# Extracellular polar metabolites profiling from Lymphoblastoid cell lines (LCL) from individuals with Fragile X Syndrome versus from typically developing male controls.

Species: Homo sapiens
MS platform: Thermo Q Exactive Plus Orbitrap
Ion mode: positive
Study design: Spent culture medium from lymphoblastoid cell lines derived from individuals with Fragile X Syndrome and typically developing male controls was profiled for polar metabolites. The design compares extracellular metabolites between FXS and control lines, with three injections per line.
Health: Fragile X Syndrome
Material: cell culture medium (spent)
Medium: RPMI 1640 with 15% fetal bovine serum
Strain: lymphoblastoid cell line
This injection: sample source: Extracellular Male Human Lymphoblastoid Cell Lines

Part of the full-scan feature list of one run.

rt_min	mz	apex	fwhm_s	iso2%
3.95	98.984	4.3e4	16	-
3.95	292.119	4.2e4	13	-
3.95	83.086	4.0e4	10	-
3.95	163.133	3.5e4	10	-
3.98	140.070	1.2e5	19	-
3.98	289.085	5.5e4	19	-
3.98	229.154	4.8e4	9	-
3.98	85.040	4.7e4	26	-
3.98	684.201	3.4e4	20	-
4.00	377.145	3.9e5	22	-
4.00	234.133	8.3e4	52	-
4.00	436.341	4.5e4	12	-
4.00	183.186	3.8e4	13	-
4.00	206.139	3.5e4	17	-
4.00	101.035	3.4e4	9	-
4.03	180.088	3.7e5	20	-
4.03	162.055	1.4e5	14	-
4.03	334.142	4.5e4	10	-
4.03	164.070	4.4e4	14	-
4.03	334.112	4.3e4	10	-
4.03	173.165	4.1e4	16	-
4.05	134.071	8.6e4	136	-
4.05	284.107	7.1e4	23	-
4.05	198.112	4.9e4	30	-
4.05	209.102	4.2e4	25	-
4.07	99.067	4.8e4	13	-
4.07	185.165	4.7e4	22	-
4.10	209.128	5.5e4	23	-
4.10	229.118	4.9e4	29	-
4.10	175.119	4.3e4	20	-
4.10	186.185	4.2e4	10	-
4.10	315.328	3.8e4	16	-
4.10	76.076	3.7e4	14	-
4.12	208.133	8.6e4	53	-
4.12	85.029	6.9e4	17	-
4.12	113.082	4.9e4	23	-
4.12	116.082	4.9e4	10	-
4.12	211.107	4.5e4	23	-
4.12	161.096	4.1e4	61	-
4.12	101.116	3.9e4	16	-
4.12	198.124	3.8e4	13	-
4.12	261.121	3.8e4	17	-
4.15	190.107	4.3e5	35	-
4.15	158.081	2.5e5	26	-
4.15	357.087	8.5e4	27	-
4.15	194.081	6.5e4	36	-
4.15	339.264	5.8e4	35	-
4.15	285.200	4.8e4	26	-
4.17	140.070	1.4e5	12	-
4.17	335.084	5.7e4	16	-
4.17	272.160	5.6e4	30	-
4.17	146.154	4.0e4	23	-
4.19	95.086	4.8e4	27	-
4.19	251.113	4.3e4	13	-
4.19	113.112	4.2e4	17	-
4.19	88.095	3.2e4	12	-
4.22	180.065	3.6e5	19	-
4.22	273.059	2.8e5	14	-
4.22	134.096	4.9e4	17	-
4.22	205.108	3.9e4	17	-
4.24	296.135	3.9e5	14	-
4.24	257.149	2.0e5	29	-
4.24	289.033	7.8e4	14	-
4.24	138.043	5.3e4	14	-
4.24	135.092	4.2e4	25	-
4.24	190.050	4.1e4	23	-
4.24	98.073	3.1e4	7	-
4.27	197.128	3.0e5	23	-
4.27	227.102	2.4e5	27	-
4.27	91.055	1.7e5	6	-
4.27	268.104	8.2e4	12	-
4.27	298.948	5.4e4	9	-
4.27	233.067	5.4e4	10	-
4.27	97.029	3.8e4	9	-
4.29	419.061	8.4e4	43	-
4.29	192.985	5.4e4	7	-
4.29	398.083	4.5e4	17	-
4.31	98.097	3.8e5	6	-
4.31	257.113	3.5e5	17	-
4.31	338.105	6.6e4	37	-
4.31	141.983	6.2e4	29	-
4.31	239.981	6.1e4	11	-
4.31	129.066	4.9e4	30	-
4.31	246.133	3.9e4	22	-
4.34	222.087	1.2e5	20	-
4.34	220.105	9.6e4	13	-
4.34	690.215	5.9e4	30	-
4.34	141.077	5.7e4	27	-
4.34	181.069	4.7e4	14	-
4.34	156.102	4.2e4	42	-
4.34	388.342	4.2e4	35	-
4.36	134.027	5.3e4	14	-
4.39	228.086	2.8e5	23	-
4.39	397.080	2.7e5	73	-
4.39	143.154	2.4e5	43	-
4.39	669.203	1.7e5	17	-
4.39	393.069	6.5e4	17	-
4.39	111.067	4.6e4	36	-
4.41	215.102	8.8e4	19	-
4.41	292.119	8.6e4	22	-
4.41	280.090	8.1e4	14	-
4.41	179.118	7.0e4	10	-
4.43	258.108	3.5e5	19	-
4.43	198.075	1.3e5	24	-
4.43	140.037	5.8e4	35	-
4.43	189.113	4.6e4	10	-
4.46	267.173	2.2e5	42	-
4.46	289.100	1.9e5	36	-
4.46	398.174	1.8e5	21	-
4.46	332.111	1.2e5	19	-
4.46	221.115	1.2e5	17	-
4.46	162.112	9.0e4	24	-
4.46	353.080	8.5e4	7	-
4.46	155.081	8.5e4	33	-
4.46	201.196	7.3e4	20	-
4.46	130.097	7.1e4	33	-
4.46	178.097	7.0e4	42	-
4.46	176.070	6.0e4	14	-
4.46	181.108	5.9e4	37	-
4.46	353.067	5.7e4	9	-
4.46	175.119	4.0e4	13	-
4.48	353.138	3.9e5	29	-
4.48	353.098	3.0e5	23	-
4.48	709.196	2.2e5	37	-
4.48	177.102	1.3e5	39	-
4.48	705.224	1.3e5	13	-
4.48	175.086	1.2e5	53	-
4.48	253.130	1.1e5	23	-
4.48	369.148	9.4e4	20	-
4.48	176.037	9.2e4	23	-
4.48	324.091	7.5e4	23	-
4.48	81.070	7.4e4	27	-
4.48	245.128	6.3e4	24	-
4.48	357.117	5.8e4	11	-
4.50	305.124	4.1e5	23	-
4.50	90.055	4.0e5	21	-
4.50	174.058	3.6e5	17	-
4.50	217.064	1.7e5	29	-
4.50	88.278	1.4e5	29	-
4.50	160.097	1.0e5	37	-
4.50	597.204	9.7e4	13	-
4.50	221.092	7.4e4	10	-
4.50	168.077	6.2e4	84	-
4.50	195.113	4.7e4	123	-
4.53	550.196	1.4e5	16	-
4.53	212.103	1.2e5	23	-
4.53	212.212	6.9e4	9	-
4.53	450.061	6.7e4	11	-
4.53	419.195	6.7e4	11	-
4.53	157.097	6.5e4	101	-
4.53	161.096	5.6e4	10	-
4.53	71.050	5.5e4	63	-
4.53	99.075	5.1e4	40	-
4.53	142.032	4.4e4	14	-
4.55	220.107	2.2e5	17	-
4.55	347.082	1.6e5	20	-
4.55	290.153	1.5e5	14	-
4.55	220.069	1.4e5	17	-
4.55	371.167	1.3e5	11	-
4.55	749.187	1.2e5	26	-
4.55	203.081	1.0e5	27	-
4.55	174.112	8.2e4	26	-
4.55	136.062	7.8e4	21	-
4.55	136.112	6.6e4	139	-
4.55	110.097	6.0e4	82	-
4.55	74.098	5.9e4	7	-
4.55	170.154	4.8e4	11	-
4.58	174.058	4.3e5	11	-
4.58	213.138	3.5e5	27	-
4.58	353.134	3.4e5	26	-
4.58	198.078	3.2e5	24	-
4.58	727.206	2.9e5	21	-
4.58	279.116	2.7e5	23	-
4.58	156.077	2.4e5	23	-
4.58	325.121	1.9e5	16	-
4.58	220.132	1.4e5	23	-
4.58	353.145	1.3e5	27	-
4.58	247.144	1.1e5	33	-
4.58	267.077	1.0e5	21	-
4.58	377.104	9.3e4	21	-
4.58	162.091	8.8e4	9	-
4.58	353.151	8.4e4	14	-
4.58	134.117	8.3e4	21	-
4.58	409.174	7.7e4	9	-
4.58	246.114	7.5e4	16	-
4.60	356.115	4.2e5	23	-
4.60	261.105	3.3e5	21	-
4.60	377.093	1.6e5	23	-
4.60	229.133	1.3e5	20	-
4.60	189.069	8.8e4	30	-
4.60	277.100	7.7e4	20	-
4.60	184.206	6.1e4	59	-
4.60	147.055	5.6e4	26	-
4.60	560.470	4.5e4	45	-
4.62	128.071	3.8e5	34	-
4.62	329.092	1.5e5	17	-
4.62	328.139	1.0e5	31	-
4.62	187.086	6.7e4	10	-
4.62	185.100	6.0e4	20	-
4.65	222.079	3.1e5	23	-
